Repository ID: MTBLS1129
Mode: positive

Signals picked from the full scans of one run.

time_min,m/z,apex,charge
5.63,472.272,1.9e4,1
5.63,245.644,7.4e3,2
5.63,321.257,3.3e3,1
5.64,263.201,1.4e4,-
5.64,431.245,1.2e4,1
5.64,477.253,1.2e4,1
5.64,227.636,1.2e4,2
5.64,339.266,1.1e4,1
5.64,449.258,4.3e3,-
5.64,257.154,4.1e3,2
5.64,436.251,4.0e3,-
5.64,415.276,3.9e3,-
5.64,474.309,3.1e3,1
5.65,236.640,2.4e4,2
5.66,278.638,7.9e3,-
5.66,540.304,5.2e3,1
5.67,278.641,7.9e3,-
5.68,350.253,4.7e3,1
5.68,266.641,4.1e3,-
5.69,542.321,5.9e3,1
5.69,282.907,4.2e3,-
5.70,228.270,1.6e4,-
5.70,228.267,1.6e4,-
5.70,169.046,4.2e3,-
5.71,272.936,8.1e3,-
5.73,322.271,1.8e4,1
5.73,264.268,7.3e3,-
5.73,306.297,4.0e3,1
5.73,384.241,3.9e3,-
5.73,397.310,3.2e3,-
5.74,252.269,9.2e3,1
5.74,149.060,6.0e3,-
5.74,257.979,3.8e3,-
5.75,272.933,8.3e3,-
5.75,256.958,3.0e3,-
5.77,416.337,1.0e4,1
5.77,452.276,1.6e4,1
5.77,410.262,3.5e3,-
5.79,374.315,1.3e4,1
5.79,396.297,3.3e3,-
5.80,516.305,2.1e4,1
5.80,242.282,6.5e3,-
5.80,595.265,4.2e3,1
5.80,578.275,1.3e4,1
5.80,308.615,7.1e3,-
5.80,494.554,6.3e3,-
5.81,282.907,4.1e3,1
5.82,372.310,2.1e4,-
5.82,255.193,1.9e4,1
5.83,482.325,9.5e3,1
5.83,304.301,7.2e3,1
5.83,258.278,6.8e3,-
5.84,293.210,4.2e3,1
5.84,275.644,3.7e3,-
5.84,322.296,3.5e3,-
5.84,272.936,8.3e3,-
5.84,277.236,6.6e3,1
5.85,282.903,3.9e3,-
5.85,321.265,1.6e4,1
5.85,325.197,5.3e3,-
5.86,321.261,1.7e4,1
5.86,527.131,7.1e3,1
5.86,257.975,3.4e3,-
5.86,511.155,1.2e4,1
5.88,478.290,1.6e4,1
5.88,279.233,8.8e3,-
5.88,284.295,7.3e3,1
5.88,337.275,7.2e3,1
5.88,330.300,5.0e3,1
5.88,302.305,2.7e4,1
5.90,415.352,1.5e4,1
5.90,502.292,7.2e3,1
5.90,391.244,4.0e3,1
5.91,604.290,1.4e4,1
5.91,321.623,7.4e3,2
5.91,520.572,6.0e3,-
5.91,271.656,5.7e3,-
5.91,568.338,5.2e3,-
5.91,621.281,4.6e3,1
5.91,319.193,3.9e3,1
5.91,271.660,5.4e3,-
5.91,240.099,3.9e3,-
5.92,544.337,2.0e4,1
5.92,291.646,4.6e3,2
5.92,296.294,3.0e3,1
5.93,291.196,5.9e3,-
5.93,73.532,3.1e3,-
5.93,282.907,3.9e3,-
5.93,370.356,3.4e3,-
5.94,440.275,4.9e3,1
5.94,442.353,5.3e3,1
5.94,256.954,3.1e3,-
5.96,260.641,1.6e4,2
5.96,282.903,3.8e3,-
5.96,302.616,3.6e3,2
5.96,504.305,1.1e4,1
5.96,566.275,6.0e3,1
5.96,61.008,5.4e3,-
5.96,605.548,4.9e3,-
5.96,269.643,3.8e3,-
